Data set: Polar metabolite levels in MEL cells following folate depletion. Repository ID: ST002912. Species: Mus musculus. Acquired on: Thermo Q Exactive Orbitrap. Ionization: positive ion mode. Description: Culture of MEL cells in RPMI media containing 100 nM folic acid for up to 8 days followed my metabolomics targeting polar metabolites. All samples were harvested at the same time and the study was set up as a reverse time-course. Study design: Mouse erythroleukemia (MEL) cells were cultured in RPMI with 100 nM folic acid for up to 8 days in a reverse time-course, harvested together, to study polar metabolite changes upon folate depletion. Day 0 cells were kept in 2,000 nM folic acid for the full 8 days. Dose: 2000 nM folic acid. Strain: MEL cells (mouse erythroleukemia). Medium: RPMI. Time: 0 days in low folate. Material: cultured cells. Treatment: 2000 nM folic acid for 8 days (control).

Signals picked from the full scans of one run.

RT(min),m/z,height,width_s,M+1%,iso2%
12.27,353.997,6.1e4,9,-,-
12.27,202.997,5.5e4,12,-,-
12.29,285.199,8.2e4,88,-,-
12.31,215.016,6.4e5,14,7,-
12.31,274.040,3.5e5,13,12,16
12.31,247.166,9.6e4,180,-,-
12.31,142.938,7.3e4,14,-,-
12.31,158.118,6.2e4,188,-,-
12.31,124.041,6.1e4,9,-,-
12.31,313.034,5.9e4,12,-,-
12.31,407.030,5.7e4,11,-,-
12.31,254.175,5.5e4,129,-,-
12.33,364.202,1.3e5,15,37,-
12.33,278.012,1.2e5,16,-,-
12.35,339.264,3.3e5,509,-,-
12.35,241.154,8.5e4,221,-,-
12.35,230.990,7.6e4,14,-,-
12.35,356.243,5.8e4,72,-,-
12.39,198.112,8.0e4,237,-,-
12.39,236.998,7.0e4,33,-,-
12.41,371.013,3.9e5,16,9,-
12.41,353.003,3.7e5,15,11,-
12.43,124.041,5.2e4,12,-,-
12.47,606.084,4.3e5,16,22,-
12.47,128.107,3.7e5,528,-,-
12.47,194.118,2.6e5,513,-,-
12.47,546.987,1.5e5,14,19,8
12.47,744.588,8.9e4,26,-,-
12.47,112.050,7.2e4,12,-,-
12.47,227.175,7.1e4,176,-,-
12.47,543.919,5.3e4,13,-,-
12.47,392.995,5.3e4,16,-,-
12.49,522.988,3.0e5,14,17,9
12.49,521.938,1.1e5,13,-,-
12.51,404.025,2.1e5,16,12,-
12.51,527.942,2.0e5,14,22,13
12.51,744.679,1.4e5,21,-,-
12.51,214.647,8.3e4,23,-,-
12.51,744.496,7.7e4,16,-,-
12.55,185.128,1.5e5,26,-,-
